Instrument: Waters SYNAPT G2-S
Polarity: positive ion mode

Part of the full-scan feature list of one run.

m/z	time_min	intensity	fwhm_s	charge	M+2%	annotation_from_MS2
806.566	13.46	9.4e5	12	1	-	C46H81NO8P+
764.520	13.46	7.4e5	17	1	13	PE 38:6, C43H74NO8P [M+H]+
808.581	13.46	5.7e5	12	1	13
760.583	13.46	2.0e5	17	1	12	PC 34:1, C42H82NO8P [M+H]+
790.536	13.46	1.7e5	17	1	18
756.551	13.46	1.3e5	17	1	-
623.501	13.46	1.2e5	17	1	11
786.598	13.46	1.1e5	17	1	14	PC 36:2, C44H84NO8P [M+H]+
780.550	13.46	7.2e4	17	1	-
815.698	13.46	6.4e4	17	1	-
786.502	13.46	6.4e4	12	1	-
758.564	13.46	5.0e4	17	1	-
738.504	13.46	3.9e4	17	1	-
744.551	13.46	3.0e4	17	1	21
787.666	13.46	2.8e4	21	1	-
740.519	13.46	2.8e4	26	1	-
649.517	13.46	2.6e4	17	1	14
184.073	13.46	2.5e4	17	-	-
788.515	13.46	2.4e4	17	1	-
762.503	13.46	2.3e4	21	1	-
770.566	13.46	2.0e4	17	1	-
768.548	13.46	1.9e4	17	1	-
716.519	13.46	1.2e4	13	-	-
742.533	13.46	1.1e4	17	-	-
803.476	13.46	9.7e3	12	1	28
730.536	13.46	9.7e3	26	1	-
796.511	13.46	9.0e3	12	1	-
597.485	13.46	9.0e3	17	-	-
783.997	13.46	8.8e3	21	2	-
714.504	13.46	8.7e3	13	-	-
599.501	13.46	8.1e3	17	1	-
701.556	13.46	6.6e3	25	-	-
826.536	13.46	6.2e3	26	-	-
812.613	13.46	4.5e3	29	-	-
752.516	13.46	4.0e3	21	-	-
810.499	13.46	3.2e3	21	-	-
718.533	13.46	2.9e3	21	-	-
647.500	13.46	2.8e3	21	-	-
736.487	13.46	2.7e3	29	-	-
383.166	13.52	2.5e4	17	-	-
122.964	13.52	2.1e4	12	-	-
401.737	13.52	1.9e4	12	2	-
759.425	13.52	1.4e4	25	-	-
367.194	13.52	1.2e4	12	-	-
436.281	13.52	9.5e3	12	-	-
414.745	13.52	6.6e3	12	-	-
385.273	13.52	6.5e3	12	-	-
422.761	13.52	6.5e3	12	2	-
570.281	13.52	6.5e3	12	-	-
137.964	13.52	5.3e3	21	-	-
341.304	13.52	5.1e3	12	-	-
361.273	13.52	5.0e3	12	-	-
182.962	13.52	4.3e3	17	-	-
230.890	13.52	3.9e3	17	-	-
423.766	13.52	3.5e3	12	-	-
313.274	13.52	3.1e3	12	-	-
783.490	13.52	3.0e3	21	-	-
113.964	13.61	7.5e4	37	1	-
111.969	13.61	4.0e3	37	-	-
241.884	13.75	6.7e3	22	1	-
131.930	13.75	5.6e3	17	-	-
213.889	13.75	5.2e3	22	-	-
133.928	13.75	3.0e3	17	-	-
217.860	13.81	2.2e3	52	-	-
137.988	13.94	2.7e4	53	1	-
142.966	13.94	3.1e3	53	-	-
275.889	13.94	2.3e3	51	-	-
258.886	13.94	2.2e3	37	-	-
262.857	14.08	3.6e3	51	1	-
234.863	14.08	2.3e3	48	-	-
